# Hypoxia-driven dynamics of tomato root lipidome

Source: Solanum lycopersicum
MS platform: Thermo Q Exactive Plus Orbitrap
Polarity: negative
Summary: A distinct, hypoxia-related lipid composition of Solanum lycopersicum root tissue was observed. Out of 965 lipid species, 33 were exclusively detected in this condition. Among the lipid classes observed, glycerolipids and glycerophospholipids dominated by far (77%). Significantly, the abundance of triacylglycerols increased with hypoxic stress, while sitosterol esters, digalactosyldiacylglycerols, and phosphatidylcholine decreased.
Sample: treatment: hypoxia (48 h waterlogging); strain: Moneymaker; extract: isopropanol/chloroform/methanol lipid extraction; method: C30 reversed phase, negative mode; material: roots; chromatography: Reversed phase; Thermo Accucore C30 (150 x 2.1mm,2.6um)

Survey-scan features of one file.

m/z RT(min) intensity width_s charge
113.0228 16.31 2.1e5 10 -
112.9800 16.31 1.7e5 9 -
259.9005 16.31 1.2e5 34 -
127.0387 16.31 5.5e4 9 -
159.0387 16.31 5.5e4 28 -
158.9673 16.31 5.5e4 12 -
334.8545 16.33 7.7e4 33 -
158.9896 16.34 9.8e4 6 -
199.8503 16.36 7.4e4 43 -
112.9446 16.37 1.5e5 7 -
763.5495 16.38 8.0e4 9 1
101.9400 16.38 6.0e4 38 -
117.9177 16.39 2.4e5 18 -
160.8915 16.39 6.1e4 50 -
113.9248 16.41 3.9e5 9 -
142.9277 16.41 3.3e5 61 -
130.9277 16.41 1.4e5 106 -
145.9255 16.41 9.0e4 58 -
160.9343 16.41 7.4e4 58 -
256.9061 16.41 5.7e4 36 -
100.9245 16.44 1.8e5 18 -
944.6747 16.44 9.5e4 10 1
118.9351 16.44 7.3e4 49 -
190.9203 16.44 5.7e4 61 -
146.9205 16.48 1.4e5 56 -
756.5549 16.49 2.7e5 10 1
113.0230 16.49 2.1e5 9 -
330.8568 16.49 5.6e4 37 -
100.9245 16.50 2.2e5 12 -
112.9802 16.50 1.9e5 16 -
112.9444 16.50 1.3e5 4 -
585.3772 16.50 6.3e4 9 1
335.8559 16.50 5.8e4 27 -
158.9676 16.50 5.7e4 19 -
115.9601 16.50 5.6e4 4 -
160.9781 16.52 1.1e5 57 -
336.8555 16.54 1.0e5 35 -
303.8983 16.54 8.7e4 42 -
213.9100 16.55 1.5e5 58 -
210.9158 16.55 9.5e4 44 -
333.8558 16.55 6.7e4 36 -
101.9400 16.56 5.9e4 25 -
149.9357 16.57 3.4e5 34 -
112.9454 16.57 1.8e5 11 -
127.0387 16.57 5.4e4 8 -
113.9248 16.58 3.5e5 28 -
113.0232 16.61 2.2e5 8 -
118.9228 16.63 3.1e5 29 -
173.9252 16.63 8.6e4 67 -
294.9502 16.63 6.7e4 23 -
117.9176 16.63 2.1e5 27 -
127.0387 16.63 6.2e4 6 -
112.9802 16.64 2.0e5 12 -
693.5462 16.65 1.1e5 10 1
828.5912 16.65 6.2e4 9 1
271.0159 16.66 9.7e4 71 -
112.9808 16.68 1.5e5 7 -
827.5896 16.69 1.3e5 9 -
257.9083 16.69 8.1e4 35 -
197.9624 16.69 7.5e4 29 -
149.9357 16.69 3.2e5 7 -
112.9800 16.69 1.9e5 13 -
112.9454 16.72 2.0e5 11 -
127.0387 16.73 6.3e4 17 -
158.9896 16.73 1.1e5 32 -
180.9723 16.76 7.6e4 24 -
113.0229 16.77 2.0e5 4 -
112.9804 16.78 1.7e5 14 -
116.9195 16.80 4.4e5 4 -
991.6572 16.81 8.4e4 12 1
113.0230 16.83 2.0e5 4 -
722.5552 16.83 1.3e5 10 1
756.5548 16.83 8.5e4 11 -
654.5679 16.86 9.1e4 7 1
112.9457 16.87 1.3e5 3 -
248.9602 16.89 2.5e5 26 -
928.6340 16.89 1.7e5 9 -
749.4994 16.89 7.2e4 10 1
341.8572 16.90 6.8e4 15 -
259.9005 16.92 1.1e5 12 -
280.8981 16.92 5.9e4 9 -
258.9006 16.94 4.7e5 12 -
136.8903 16.94 2.3e5 15 -
216.8790 16.94 2.1e5 69 -
929.6373 16.94 9.5e4 10 -
188.8869 16.94 7.4e4 30 -
104.2836 16.94 7.0e4 5 -
219.8780 16.95 2.4e5 67 1
974.6238 16.95 2.1e5 11 1
113.0226 16.95 1.5e5 6 -
224.8797 16.95 1.4e5 67 -
104.1722 16.95 9.4e4 7 -
681.5116 16.95 8.6e4 11 1
261.9141 16.96 6.8e4 16 -
637.5047 16.96 6.2e4 7 1
135.8935 16.97 7.4e4 13 -
849.5886 16.99 7.8e4 10 1
112.9460 17.04 1.1e5 3 -
149.9357 17.07 3.6e5 59 -
112.9799 17.07 1.6e5 5 -
103.6324 17.07 6.9e4 9 -
212.8490 17.07 6.7e4 27 -
714.5070 17.10 2.9e5 10 1
112.9456 17.13 1.7e5 3 -
113.0240 17.16 1.3e5 3 -
842.5846 17.18 8.7e4 21 -
113.0227 17.19 2.1e5 7 -
870.6227 17.19 8.2e4 9 1
112.9799 17.20 2.0e5 6 -
333.8558 17.24 6.8e4 15 -
958.6903 17.25 1.4e5 10 1
199.8503 17.25 6.3e4 13 -
113.9248 17.26 3.3e5 13 -
134.8933 17.26 2.7e5 8 -
200.8581 17.26 1.7e5 11 -
113.0239 17.26 1.1e5 4 -
336.8554 17.26 8.8e4 15 -
545.4574 17.27 5.5e4 9 1
112.9448 17.28 1.8e5 11 -
112.9800 17.28 1.8e5 8 -
334.8546 17.28 6.2e4 13 -
461.4001 17.29 4.3e5 10 1
113.9248 17.29 3.0e5 4 -
303.8984 17.29 8.4e4 13 1
160.9344 17.29 7.4e4 13 -
112.9906 17.29 5.8e4 13 -
575.3928 17.30 9.2e4 9 -
499.3791 17.31 6.8e4 8 -
158.9897 17.35 1.1e5 34 -
113.0227 17.36 2.2e5 10 -
744.5551 17.37 4.2e5 10 1
828.5761 17.37 3.2e5 12 1
127.0387 17.38 5.7e4 15 -
112.9804 17.40 1.7e5 9 -
113.0235 17.41 1.7e5 5 -
112.9801 17.42 1.7e5 16 -
515.4466 17.44 2.3e5 13 1
112.9461 17.44 1.6e5 4 -
146.9222 17.44 1.1e5 148 -
197.9624 17.44 7.5e4 64 -
248.9601 17.46 3.0e5 15 1
113.0225 17.47 1.5e5 3 -
112.9447 17.47 1.5e5 3 -
342.8549 17.47 8.9e4 26 -
113.9248 17.50 2.5e5 6 -
112.9460 17.51 1.5e5 2 -
180.9723 17.51 8.2e4 50 -
871.6305 17.53 7.1e4 10 1
113.0224 17.54 1.6e5 2 -
844.6516 17.56 1.7e5 11 1
846.6225 17.56 1.1e5 14 1
112.9447 17.60 1.5e5 4 -
723.5346 17.62 5.8e4 11 1
112.9801 17.63 1.8e5 12 -
609.5575 17.63 1.3e5 10 1
257.9083 17.63 8.0e4 37 -
303.8983 17.63 7.7e4 19 -
199.8503 17.63 6.8e4 19 -
677.5444 17.63 6.7e4 6 1
113.9248 17.64 3.5e5 26 -
133.9223 17.64 3.0e5 50 1
114.9326 17.64 2.3e5 63 -
811.5186 17.64 9.8e4 8 1
101.9226 17.64 6.1e4 17 -
765.5286 17.66 4.1e5 7 1
333.8558 17.66 6.3e4 18 -
142.9277 17.67 2.7e5 17 -
112.9459 17.67 1.6e5 9 -
134.8933 17.68 4.8e5 4 -
200.8581 17.68 2.3e5 23 -
113.0226 17.68 2.1e5 7 -
259.9005 17.68 1.4e5 25 -
256.9061 17.68 7.0e4 15 -
874.6624 17.69 2.4e5 14 1
782.5704 17.73 2.7e5 10 -
657.5830 17.74 5.7e4 9 -
117.9349 17.76 4.9e5 14 -
136.8903 17.77 2.0e5 17 -
783.5737 17.77 1.4e5 10 1
341.8572 17.77 6.1e4 41 -
112.9445 17.78 1.5e5 8 -
135.8935 17.78 8.6e4 17 -
212.8489 17.78 5.7e4 20 -
149.9357 17.79 3.3e5 30 -
946.6904 17.79 2.6e5 10 -
112.9460 17.79 1.4e5 2 -
112.9802 17.81 1.8e5 22 -
113.0229 17.82 2.0e5 4 -
134.8935 17.83 4.5e5 3 -
947.6934 17.83 1.6e5 10 -
728.5223 17.83 6.5e4 10 -
127.0386 17.84 5.7e4 6 -
529.4623 17.86 2.1e5 12 1
849.5883 17.87 7.8e4 8 1
842.6360 17.88 4.1e5 11 1
956.6136 17.89 7.9e4 13 1
796.5861 17.89 7.0e4 10 1
113.0233 17.92 1.9e5 3 -
112.9461 17.92 1.4e5 4 -
158.9896 17.92 9.2e4 4 -
